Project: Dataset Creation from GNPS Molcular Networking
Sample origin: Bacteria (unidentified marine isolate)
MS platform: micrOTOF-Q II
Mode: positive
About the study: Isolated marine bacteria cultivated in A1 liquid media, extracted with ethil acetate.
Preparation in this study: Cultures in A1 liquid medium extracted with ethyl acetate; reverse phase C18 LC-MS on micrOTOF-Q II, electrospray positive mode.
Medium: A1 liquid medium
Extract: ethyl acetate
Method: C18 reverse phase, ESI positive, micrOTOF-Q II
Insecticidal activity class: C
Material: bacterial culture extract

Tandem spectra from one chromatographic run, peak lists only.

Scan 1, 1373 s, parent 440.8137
105.062 (I=100.0)
123.108 (I=66.7)
307.228 (I=62.3)
324.089 (I=61.4)
335.247 (I=53.5)
343.234 (I=71.0)
379.123 (I=58.8)
425.310 (I=56.2)
438.289 (I=55.3)
439.281 (I=71.0)

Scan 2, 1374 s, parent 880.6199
281.097 (I=64.9)
341.203 (I=16.0)
367.126 (I=44.7)
442.382 (I=19.6)
453.168 (I=100.0)
539.208 (I=44.4)
609.252 (I=17.5)
625.242 (I=33.2)
711.270 (I=15.7)
730.242 (I=15.4)

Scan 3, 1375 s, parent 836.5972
125.053 (I=33.8)
133.080 (I=42.6)
353.242 (I=68.9)
357.162 (I=39.2)
379.365 (I=36.5)
424.026 (I=34.5)
478.257 (I=41.9)
652.358 (I=38.5)
820.568 (I=100.0)
821.563 (I=58.8)

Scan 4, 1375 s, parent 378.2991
95.079 (I=3.9)
105.072 (I=5.2)
107.084 (I=4.6)
269.188 (I=13.9)
307.243 (I=11.9)
325.251 (I=100.0)
326.252 (I=31.2)
327.259 (I=4.0)
343.263 (I=30.3)
344.269 (I=4.5)

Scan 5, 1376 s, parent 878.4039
281.090 (I=78.6)
299.244 (I=65.5)
327.162 (I=73.8)
383.261 (I=100.0)
431.198 (I=60.7)
453.177 (I=92.9)
465.244 (I=63.1)
511.194 (I=57.1)
539.207 (I=79.8)
625.280 (I=79.8)

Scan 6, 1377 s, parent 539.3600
107.083 (I=28.9)
270.035 (I=45.6)
292.063 (I=36.0)
333.033 (I=35.6)
333.209 (I=33.1)
396.114 (I=100.0)
406.111 (I=33.9)
461.279 (I=29.7)
536.452 (I=41.8)
537.249 (I=54.4)

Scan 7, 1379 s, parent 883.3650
266.260 (I=63.8)
304.111 (I=63.8)
458.277 (I=65.0)
459.011 (I=56.2)
494.231 (I=65.0)
505.555 (I=67.5)
510.218 (I=80.0)
748.444 (I=100.0)
749.429 (I=97.5)
851.454 (I=71.2)

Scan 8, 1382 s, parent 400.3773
311.293 (I=100.0)
312.297 (I=18.7)
336.287 (I=8.0)
382.292 (I=37.2)
383.298 (I=16.2)
400.377 (I=77.0)

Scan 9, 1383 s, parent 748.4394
281.237 (I=23.8)
347.097 (I=41.9)
365.134 (I=100.0)
366.157 (I=35.0)
381.155 (I=27.3)
387.130 (I=34.2)
404.273 (I=47.9)
731.507 (I=92.8)
732.518 (I=49.4)
746.511 (I=30.5)

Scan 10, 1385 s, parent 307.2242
105.071 (I=9.1)
117.066 (I=8.4)
133.087 (I=13.6)
141.165 (I=6.7)
182.085 (I=6.7)
261.049 (I=7.1)
262.027 (I=7.5)
291.255 (I=10.1)
305.109 (I=9.0)
307.223 (I=100.0)

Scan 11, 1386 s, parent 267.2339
95.076 (I=29.3)
96.038 (I=19.2)
96.088 (I=21.2)
98.979 (I=100.0)
105.063 (I=34.1)
120.037 (I=20.7)
121.102 (I=67.3)
151.120 (I=16.8)
157.069 (I=24.0)
251.099 (I=15.4)

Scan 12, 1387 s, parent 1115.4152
387.130 (I=100.0)
388.133 (I=21.7)
389.137 (I=3.6)
405.142 (I=4.9)
428.156 (I=20.3)
429.158 (I=5.9)
751.271 (I=49.9)
752.274 (I=22.3)
753.279 (I=7.4)

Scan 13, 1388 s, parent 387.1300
97.999 (I=48.0)
120.085 (I=43.1)
281.172 (I=45.5)
331.146 (I=56.9)
353.254 (I=77.3)
367.315 (I=60.2)
368.299 (I=57.8)
369.319 (I=46.4)
371.259 (I=100.0)
385.284 (I=52.9)

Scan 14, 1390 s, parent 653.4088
105.068 (I=100.0)
106.072 (I=11.6)
320.111 (I=6.5)
335.142 (I=20.4)
350.122 (I=14.1)
365.149 (I=37.3)
366.152 (I=12.1)
373.221 (I=8.1)
374.228 (I=5.7)
653.407 (I=6.2)

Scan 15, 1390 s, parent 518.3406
366.285 (I=3.9)
380.293 (I=14.9)
381.307 (I=5.2)
394.308 (I=12.7)
395.316 (I=8.0)
408.322 (I=2.9)
454.328 (I=8.3)
455.338 (I=4.4)
482.359 (I=12.8)
518.337 (I=100.0)

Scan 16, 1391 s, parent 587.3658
105.067 (I=100.0)
106.072 (I=9.3)
107.085 (I=8.2)
121.067 (I=10.6)
283.166 (I=8.3)
327.166 (I=7.2)
335.155 (I=16.7)
365.150 (I=9.3)
459.309 (I=8.6)
585.298 (I=8.7)

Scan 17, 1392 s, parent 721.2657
335.136 (I=13.6)
357.115 (I=70.8)
358.123 (I=21.4)
359.209 (I=4.8)
387.130 (I=100.0)
388.134 (I=22.2)
398.145 (I=15.1)
405.130 (I=7.7)
428.156 (I=18.2)
719.448 (I=4.6)

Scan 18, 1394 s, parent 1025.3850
357.119 (I=100.0)
358.121 (I=23.8)
359.122 (I=3.9)
375.129 (I=4.1)
398.146 (I=17.0)
399.150 (I=5.3)
691.250 (I=23.2)
692.253 (I=13.3)
693.258 (I=3.1)

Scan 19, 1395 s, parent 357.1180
103.053 (I=37.1)
109.063 (I=36.4)
130.063 (I=100.0)
267.230 (I=40.9)
299.078 (I=40.2)
299.160 (I=37.9)
321.245 (I=61.4)
338.211 (I=40.2)
339.226 (I=40.9)
355.371 (I=49.2)

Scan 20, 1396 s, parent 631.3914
103.061 (I=5.5)
105.068 (I=100.0)
106.070 (I=6.5)
117.094 (I=6.3)
121.063 (I=4.9)
313.174 (I=5.9)
335.133 (I=35.6)
373.212 (I=8.0)
629.353 (I=6.6)
629.485 (I=6.6)

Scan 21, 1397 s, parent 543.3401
103.058 (I=3.6)
105.067 (I=100.0)
106.073 (I=10.9)
131.078 (I=4.4)
133.082 (I=3.4)
269.160 (I=3.9)
292.054 (I=4.9)
335.133 (I=11.3)
373.221 (I=7.3)
441.263 (I=3.8)

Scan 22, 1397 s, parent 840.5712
277.209 (I=19.2)
278.216 (I=10.2)
335.131 (I=16.3)
407.296 (I=9.9)
507.306 (I=20.2)
509.347 (I=9.3)
823.547 (I=14.6)
824.555 (I=28.4)
825.519 (I=15.2)
840.575 (I=100.0)

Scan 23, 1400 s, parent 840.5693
122.071 (I=28.1)
384.308 (I=29.2)
406.293 (I=100.0)
407.288 (I=41.6)
428.290 (I=27.3)
460.337 (I=39.1)
823.533 (I=21.2)
824.513 (I=36.4)
825.564 (I=24.5)
840.560 (I=99.2)

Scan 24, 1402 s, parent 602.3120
105.067 (I=0.7)
109.090 (I=0.9)
342.184 (I=0.8)
368.200 (I=0.9)
382.216 (I=1.3)
452.250 (I=0.8)
470.265 (I=2.4)
471.266 (I=1.3)
566.294 (I=0.7)
602.309 (I=100.0)

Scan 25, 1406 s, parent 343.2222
96.071 (I=21.0)
105.030 (I=100.0)
291.223 (I=53.8)
292.232 (I=21.3)
303.027 (I=19.9)
307.264 (I=24.2)
309.240 (I=54.2)
310.250 (I=20.6)
327.215 (I=23.5)
341.251 (I=41.2)

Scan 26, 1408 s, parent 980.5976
105.068 (I=100.0)
106.068 (I=27.4)
147.077 (I=27.4)
267.144 (I=11.5)
292.184 (I=11.1)
374.200 (I=11.7)
406.289 (I=27.8)
445.236 (I=11.7)
593.355 (I=11.1)
964.569 (I=21.8)

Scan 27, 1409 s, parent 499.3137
103.041 (I=9.0)
105.072 (I=100.0)
119.087 (I=12.7)
121.062 (I=9.8)
327.285 (I=47.6)
328.284 (I=17.1)
373.207 (I=12.8)
483.348 (I=16.5)
484.389 (I=9.0)
497.338 (I=18.8)

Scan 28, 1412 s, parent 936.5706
103.052 (I=12.1)
104.104 (I=10.6)
105.068 (I=100.0)
106.067 (I=21.9)
292.069 (I=10.4)
420.303 (I=20.0)
450.309 (I=16.8)
532.329 (I=31.1)
535.296 (I=12.5)
921.531 (I=52.1)

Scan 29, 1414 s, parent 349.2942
100.071 (I=72.7)
133.071 (I=74.2)
273.238 (I=95.5)
288.073 (I=65.2)
297.195 (I=62.1)
297.721 (I=72.7)
306.218 (I=74.2)
306.999 (I=100.0)
309.072 (I=65.2)
315.194 (I=98.5)

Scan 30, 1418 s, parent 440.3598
105.067 (I=11.0)
133.092 (I=12.9)
273.160 (I=14.5)
283.178 (I=65.6)
284.171 (I=17.6)
379.294 (I=20.9)
405.292 (I=10.8)
423.126 (I=10.0)
423.322 (I=100.0)
424.333 (I=19.3)

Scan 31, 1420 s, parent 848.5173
103.052 (I=13.3)
105.068 (I=100.0)
299.258 (I=48.2)
417.228 (I=13.9)
422.312 (I=13.4)
450.314 (I=32.4)
831.493 (I=12.5)
832.503 (I=65.4)
833.475 (I=23.4)
848.514 (I=56.1)

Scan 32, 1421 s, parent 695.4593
335.138 (I=3.3)
350.129 (I=3.1)
363.178 (I=2.8)
365.151 (I=9.8)
381.172 (I=10.8)
439.218 (I=2.5)
619.415 (I=4.0)
692.404 (I=3.6)
693.465 (I=5.8)
695.454 (I=100.0)

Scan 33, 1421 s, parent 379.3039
59.928 (I=50.5)
105.062 (I=100.0)
108.073 (I=52.8)
146.059 (I=51.6)
253.057 (I=50.5)
255.085 (I=52.8)
279.211 (I=67.0)
316.122 (I=56.1)
337.015 (I=54.9)
377.300 (I=71.4)

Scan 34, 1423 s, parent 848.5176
105.069 (I=100.0)
106.076 (I=36.3)
269.151 (I=14.6)
299.264 (I=35.8)
373.207 (I=12.6)
374.224 (I=13.9)
450.313 (I=13.3)
832.501 (I=86.7)
833.499 (I=34.2)
848.509 (I=56.2)

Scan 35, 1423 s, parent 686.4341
95.080 (I=3.1)
109.096 (I=6.8)
127.037 (I=3.9)
325.107 (I=4.0)
327.289 (I=64.2)
328.290 (I=12.7)
345.298 (I=100.0)
346.301 (I=27.5)
347.309 (I=4.5)
615.457 (I=3.8)

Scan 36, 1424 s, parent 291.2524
91.052 (I=72.9)
105.063 (I=68.8)
115.990 (I=77.1)
159.175 (I=68.8)
161.026 (I=77.1)
258.203 (I=89.6)
272.148 (I=100.0)
275.103 (I=68.8)
277.195 (I=89.6)
289.245 (I=68.8)

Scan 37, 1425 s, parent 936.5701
105.070 (I=100.0)
106.073 (I=10.2)
133.080 (I=8.1)
312.162 (I=9.1)
373.220 (I=10.3)
542.152 (I=7.5)
557.260 (I=9.1)
691.376 (I=24.3)
920.547 (I=28.9)
921.546 (I=29.5)

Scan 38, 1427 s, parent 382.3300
91.046 (I=26.8)
105.033 (I=35.3)
121.096 (I=54.9)
132.103 (I=100.0)
148.032 (I=27.4)
282.225 (I=33.3)
329.257 (I=41.2)
338.306 (I=60.8)
364.340 (I=52.9)
380.239 (I=43.8)

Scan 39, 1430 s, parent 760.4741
101.053 (I=5.8)
105.068 (I=30.3)
121.063 (I=4.0)
373.213 (I=10.7)
422.315 (I=6.3)
639.370 (I=7.2)
743.436 (I=46.3)
744.432 (I=26.9)
745.462 (I=4.5)
760.465 (I=100.0)

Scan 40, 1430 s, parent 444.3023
105.067 (I=6.7)
124.086 (I=4.5)
305.206 (I=10.0)
311.288 (I=9.3)
361.058 (I=4.6)
382.331 (I=20.4)
397.266 (I=18.0)
425.235 (I=4.7)
442.394 (I=11.1)
444.302 (I=100.0)

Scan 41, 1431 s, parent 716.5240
101.057 (I=61.5)
316.118 (I=35.9)
317.126 (I=11.0)
351.130 (I=13.0)
363.125 (I=11.5)
422.330 (I=16.4)
444.297 (I=32.8)
445.317 (I=14.6)
699.474 (I=27.7)
716.519 (I=100.0)

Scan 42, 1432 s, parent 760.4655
105.068 (I=47.0)
106.070 (I=5.5)
147.078 (I=3.9)
373.219 (I=7.6)
639.371 (I=7.1)
640.371 (I=3.7)
743.435 (I=46.9)
744.436 (I=21.5)
745.444 (I=5.9)
760.461 (I=100.0)

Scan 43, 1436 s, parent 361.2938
103.049 (I=11.3)
105.031 (I=100.0)
106.038 (I=8.5)
119.083 (I=3.8)
135.114 (I=5.6)
163.094 (I=5.4)
271.219 (I=5.6)
325.215 (I=5.3)
330.103 (I=3.6)
346.236 (I=3.7)

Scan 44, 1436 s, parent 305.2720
91.047 (I=63.9)
95.080 (I=61.1)
105.063 (I=97.2)
106.074 (I=70.8)
118.065 (I=73.6)
133.087 (I=55.6)
141.159 (I=56.9)
274.088 (I=58.3)
280.182 (I=70.8)
303.214 (I=100.0)

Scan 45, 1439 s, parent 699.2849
101.062 (I=12.3)
320.116 (I=21.5)
333.237 (I=12.3)
335.151 (I=23.0)
350.126 (I=17.7)
351.122 (I=15.4)
365.151 (I=57.5)
366.159 (I=19.3)
697.412 (I=18.6)
699.286 (I=100.0)

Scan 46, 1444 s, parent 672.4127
105.068 (I=100.0)
121.065 (I=12.2)
147.080 (I=12.3)
373.215 (I=16.2)
387.132 (I=14.0)
551.321 (I=64.5)
552.318 (I=19.6)
655.378 (I=98.4)
656.384 (I=42.4)
672.410 (I=97.9)

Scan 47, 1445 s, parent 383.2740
91.048 (I=44.6)
105.061 (I=54.6)
111.086 (I=48.8)
133.069 (I=45.5)
313.165 (I=83.5)
330.330 (I=48.0)
352.352 (I=90.1)
363.292 (I=43.8)
381.139 (I=100.0)
381.247 (I=43.8)

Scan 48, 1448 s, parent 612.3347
105.066 (I=10.3)
107.082 (I=6.9)
130.037 (I=10.5)
317.216 (I=8.0)
358.136 (I=7.6)
576.313 (I=7.1)
579.387 (I=10.4)
610.343 (I=7.0)
610.501 (I=6.8)
612.337 (I=100.0)

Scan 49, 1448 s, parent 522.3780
95.080 (I=24.2)
97.010 (I=38.6)
133.087 (I=21.9)
270.071 (I=56.1)
288.082 (I=100.0)
387.134 (I=22.5)
404.126 (I=29.7)
439.250 (I=24.7)
520.179 (I=62.0)
520.320 (I=32.2)

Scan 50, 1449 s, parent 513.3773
115.072 (I=42.7)
135.112 (I=33.3)
270.028 (I=33.3)
273.216 (I=79.3)
313.267 (I=37.3)
360.288 (I=34.0)
371.224 (I=62.0)
411.247 (I=46.7)
477.291 (I=62.7)
511.314 (I=100.0)

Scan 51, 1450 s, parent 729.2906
335.117 (I=5.3)
337.151 (I=4.2)
350.120 (I=41.2)
351.130 (I=11.0)
365.147 (I=100.0)
366.151 (I=26.6)
537.497 (I=4.9)
711.298 (I=3.6)
729.290 (I=72.9)

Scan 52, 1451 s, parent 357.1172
104.041 (I=9.0)
105.033 (I=51.8)
131.081 (I=7.5)
132.086 (I=9.7)
263.174 (I=8.0)
283.168 (I=7.3)
323.257 (I=9.5)
341.230 (I=13.4)
355.258 (I=19.5)
357.119 (I=100.0)

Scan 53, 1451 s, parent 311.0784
91.048 (I=7.2)
99.078 (I=7.4)
248.119 (I=9.7)
255.085 (I=34.3)
256.102 (I=15.6)
277.208 (I=14.9)
282.056 (I=10.2)
283.086 (I=100.0)
284.090 (I=25.4)
293.162 (I=25.6)

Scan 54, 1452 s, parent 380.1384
118.069 (I=6.6)
293.106 (I=17.0)
311.275 (I=31.7)
319.094 (I=12.2)
320.110 (I=9.6)
329.276 (I=16.1)
335.138 (I=86.9)
336.144 (I=20.9)
378.311 (I=7.0)
380.137 (I=100.0)

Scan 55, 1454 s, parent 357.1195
96.037 (I=18.1)
105.037 (I=100.0)
127.069 (I=22.3)
130.060 (I=18.6)
133.088 (I=18.1)
159.102 (I=22.8)
309.246 (I=17.2)
321.250 (I=18.1)
325.348 (I=19.1)
340.191 (I=18.6)

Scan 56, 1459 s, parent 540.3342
105.068 (I=100.0)
106.080 (I=16.4)
315.180 (I=83.0)
316.179 (I=17.8)
399.245 (I=19.0)
419.245 (I=62.7)
420.242 (I=21.0)
523.304 (I=23.9)
538.353 (I=10.0)
540.332 (I=9.3)

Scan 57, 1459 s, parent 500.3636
101.071 (I=54.2)
109.084 (I=52.5)
127.107 (I=52.5)
133.086 (I=65.8)
273.154 (I=70.0)
335.214 (I=59.2)
352.347 (I=51.7)
447.348 (I=55.9)
484.374 (I=100.0)
498.375 (I=68.4)

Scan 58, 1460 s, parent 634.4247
117.094 (I=53.7)
130.034 (I=49.3)
270.031 (I=51.5)
292.212 (I=64.0)
335.152 (I=100.0)
335.248 (I=61.0)
598.369 (I=57.4)
625.908 (I=58.1)
631.400 (I=64.0)
632.439 (I=50.0)

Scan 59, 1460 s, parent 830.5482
299.248 (I=30.4)
317.222 (I=22.9)
418.280 (I=28.1)
419.288 (I=44.3)
421.228 (I=100.0)
434.267 (I=22.9)
435.308 (I=22.5)
533.284 (I=22.1)
814.518 (I=75.5)
815.511 (I=30.4)

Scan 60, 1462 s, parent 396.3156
98.980 (I=35.6)
101.089 (I=21.3)
123.114 (I=26.0)
284.253 (I=22.9)
285.239 (I=52.5)
299.154 (I=100.0)
350.301 (I=63.6)
352.348 (I=54.1)
378.323 (I=24.2)
394.284 (I=24.4)
